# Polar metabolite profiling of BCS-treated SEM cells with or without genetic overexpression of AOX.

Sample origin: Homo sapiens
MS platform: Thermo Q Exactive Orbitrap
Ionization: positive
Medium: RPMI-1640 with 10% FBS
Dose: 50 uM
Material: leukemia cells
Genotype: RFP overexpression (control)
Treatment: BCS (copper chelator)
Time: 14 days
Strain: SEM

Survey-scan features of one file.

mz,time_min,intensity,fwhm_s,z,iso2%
292.114,8.25,4.8e5,9,-,-
291.020,8.25,3.1e5,9,-,-
227.102,8.25,2.9e5,13,-,-
180.086,8.25,2.9e5,10,-,-
215.055,8.25,2.4e5,21,-,-
194.084,8.25,2.3e5,21,-,-
245.112,8.25,2.1e5,10,-,-
159.185,8.25,2.1e5,152,-,-
243.054,8.25,1.9e5,18,-,-
298.092,8.25,1.8e5,7,-,-
194.102,8.25,1.8e5,33,-,-
158.081,8.25,1.4e5,15,-,-
217.081,8.25,1.4e5,18,-,-
182.027,8.25,1.3e5,59,-,-
300.993,8.25,1.3e5,7,-,-
150.076,8.25,1.2e5,10,-,-
174.204,8.25,1.2e5,68,-,-
296.096,8.25,1.1e5,24,-,-
129.066,8.25,1.0e5,18,-,-
308.133,8.25,9.7e4,16,-,-
446.083,8.25,9.2e4,7,-,-
358.053,8.25,8.4e4,9,-,-
349.086,8.25,8.2e4,21,-,-
390.112,8.25,8.2e4,10,-,-
103.039,8.25,8.0e4,47,-,-
207.086,8.25,7.9e4,7,-,-
127.050,8.25,7.8e4,22,-,-
254.069,8.25,5.9e4,10,-,-
95.060,8.25,5.7e4,20,-,-
137.096,8.25,5.4e4,42,-,-
152.070,8.25,5.2e4,76,-,-
130.050,8.28,6.1e5,16,-,-
194.054,8.28,5.9e5,15,-,-
132.065,8.28,5.5e5,16,-,-
242.086,8.28,5.5e5,12,-,-
241.059,8.28,5.2e5,18,-,-
155.045,8.28,4.5e5,13,-,-
233.076,8.28,4.0e5,42,-,-
258.044,8.28,4.0e5,6,-,-
270.147,8.28,3.7e5,18,-,-
224.076,8.28,3.7e5,12,-,-
195.061,8.28,3.6e5,13,-,-
84.044,8.28,3.5e5,18,-,-
253.103,8.28,3.4e5,24,-,-
340.985,8.28,3.3e5,10,-,-
307.065,8.28,3.2e5,13,1,-
168.076,8.28,3.1e5,9,-,-
305.000,8.28,2.8e5,12,-,-
181.037,8.28,2.8e5,15,-,-
810.126,8.28,2.7e5,13,1,-
339.343,8.28,2.6e5,12,-,-
162.039,8.28,2.6e5,13,-,-
186.039,8.28,2.6e5,16,-,-
360.966,8.28,2.5e5,10,-,-
235.091,8.28,2.3e5,13,-,-
160.024,8.28,2.2e5,16,-,-
168.011,8.28,2.1e5,15,-,-
207.060,8.28,2.0e5,12,-,-
87.091,8.28,2.0e5,84,-,-
240.071,8.28,1.9e5,13,-,-
178.034,8.28,1.9e5,15,-,-
250.050,8.28,1.8e5,74,-,-
255.118,8.28,1.6e5,13,-,-
276.070,8.28,1.6e5,25,-,-
289.040,8.28,1.5e5,12,-,-
129.054,8.28,1.5e5,6,-,-
514.053,8.28,1.4e5,10,-,-
270.118,8.28,1.4e5,16,-,-
261.060,8.28,1.3e5,12,-,-
167.033,8.28,1.3e5,24,-,-
130.061,8.28,1.3e5,16,-,-
322.007,8.28,1.3e5,9,-,-
168.069,8.28,1.2e5,51,-,-
112.039,8.28,1.2e5,16,-,-
79.006,8.28,1.2e5,9,-,-
138.055,8.28,1.1e5,23,-,-
169.086,8.28,1.1e5,30,-,-
160.060,8.28,1.1e5,16,-,-
142.050,8.28,9.5e4,13,-,-
178.071,8.28,9.5e4,29,-,-
356.959,8.28,9.2e4,10,-,-
354.082,8.28,9.0e4,13,-,-
119.034,8.28,8.8e4,10,-,-
172.096,8.28,8.8e4,53,-,-
289.054,8.28,8.4e4,13,-,-
230.065,8.28,8.3e4,22,-,-
100.039,8.28,8.3e4,16,-,-
227.183,8.28,7.8e4,72,-,-
276.194,8.28,7.7e4,24,-,-
213.094,8.28,7.7e4,15,-,-
184.038,8.28,7.7e4,21,-,-
154.086,8.28,7.2e4,25,-,-
244.117,8.28,7.1e4,16,-,-
253.179,8.28,6.7e4,32,-,-
96.044,8.28,6.2e4,74,-,-
143.045,8.28,6.1e4,15,-,-
248.076,8.28,6.1e4,47,-,-
343.004,8.28,5.7e4,15,-,-
115.050,8.28,5.5e4,27,-,-
179.127,8.28,5.2e4,60,-,-
283.049,8.30,5.0e5,13,-,-
287.042,8.30,5.0e5,13,-,-
391.051,8.30,5.0e5,15,-,-
450.046,8.30,3.0e5,15,-,-
250.987,8.30,2.5e5,68,-,-
721.049,8.30,2.3e5,13,-,-
389.054,8.30,2.2e5,15,-,-
293.037,8.30,2.2e5,12,-,-
245.065,8.30,1.9e5,13,-,-
193.047,8.30,1.9e5,13,-,-
244.081,8.30,1.8e5,12,-,-
406.129,8.30,1.8e5,16,-,-
554.053,8.30,1.4e5,10,-,-
220.081,8.30,9.9e4,22,-,-
85.028,8.30,9.7e4,10,-,-
366.974,8.30,8.7e4,10,-,-
193.133,8.30,7.7e4,15,-,-
115.039,8.30,7.4e4,12,-,-
131.045,8.30,6.3e4,7,-,-
664.452,8.30,6.0e4,29,-,-
258.060,8.30,5.1e4,12,-,-
421.319,8.30,5.0e4,15,-,-
501.052,8.33,5.5e5,9,-,-
497.058,8.33,5.4e5,12,-,-
442.057,8.33,4.0e5,12,-,-
192.041,8.33,3.3e5,15,-,-
503.049,8.33,3.1e5,9,-,-
395.044,8.33,2.2e5,15,-,-
495.061,8.33,1.6e5,13,-,-
384.148,8.33,1.1e5,12,-,-
79.450,8.33,1.0e5,12,-,-
662.056,8.33,9.6e4,13,-,-
397.042,8.33,8.9e4,12,-,-
289.030,8.33,8.6e4,12,-,-
239.065,8.33,8.2e4,19,-,-
505.047,8.33,8.1e4,6,-,-
171.101,8.33,6.5e4,33,-,-
144.029,8.35,5.5e5,13,-,-
393.048,8.35,4.9e5,13,-,-
236.013,8.35,4.8e5,17,-,-
192.043,8.35,3.7e5,15,-,-
189.039,8.35,3.5e5,12,-,-
90.055,8.35,3.5e5,12,-,-
147.028,8.35,3.4e5,9,-,-
111.007,8.35,3.3e5,13,-,-
128.034,8.35,3.2e5,12,-,-
707.068,8.35,3.1e5,15,-,-
129.018,8.35,3.0e5,10,-,-
230.005,8.35,2.9e5,16,-,-
157.013,8.35,2.7e5,10,-,-
176.055,8.35,2.7e5,12,-,-
215.066,8.35,2.5e5,12,-,-
552.058,8.35,2.1e5,6,-,-
140.034,8.35,2.0e5,10,-,-
231.144,8.35,1.8e5,13,-,-
158.044,8.35,1.8e5,9,-,-
192.038,8.35,1.7e5,15,-,-
660.058,8.35,1.6e5,12,-,-
607.055,8.35,1.6e5,9,-,-
658.062,8.35,1.5e5,10,-,-
202.071,8.35,1.5e5,15,-,-
278.086,8.35,1.5e5,25,-,-
164.055,8.35,1.4e5,16,-,-
89.107,8.35,1.4e5,18,-,-
79.228,8.35,1.3e5,13,-,-
191.038,8.35,1.3e5,13,-,-
383.091,8.35,1.3e5,13,-,-
605.060,8.35,1.2e5,7,-,-
180.050,8.35,1.2e5,7,-,-
209.048,8.35,1.2e5,9,-,-
118.050,8.35,1.1e5,13,-,-
322.075,8.35,1.0e5,13,-,-
191.980,8.35,1.0e5,6,-,-
550.062,8.35,9.9e4,12,-,-
255.074,8.35,9.5e4,19,-,-
295.189,8.35,9.2e4,6,-,-
172.024,8.35,9.0e4,10,-,-
449.036,8.35,8.6e4,9,-,-
452.042,8.35,8.4e4,9,-,-
269.210,8.35,8.0e4,36,-,-
329.046,8.35,7.2e4,9,-,-
409.087,8.35,7.1e4,7,-,-
163.071,8.35,6.9e4,17,-,-
248.016,8.38,4.2e5,13,-,-
247.042,8.38,4.1e5,16,-,-
166.071,8.38,3.5e5,21,-,-
233.026,8.38,2.8e5,10,-,-
359.011,8.38,2.6e5,7,-,-
344.039,8.38,2.1e5,15,-,-
294.081,8.38,1.8e5,22,-,-
362.064,8.38,1.8e5,9,-,-
189.984,8.38,1.6e5,11,-,-
212.086,8.38,1.3e5,15,-,-
134.018,8.38,1.2e5,19,-,-
327.077,8.38,9.3e4,60,-,-
268.102,8.38,9.2e4,13,-,-
189.050,8.38,9.1e4,18,-,-
200.037,8.38,8.9e4,24,-,-
156.984,8.38,8.7e4,19,-,-
305.057,8.38,8.5e4,13,-,-
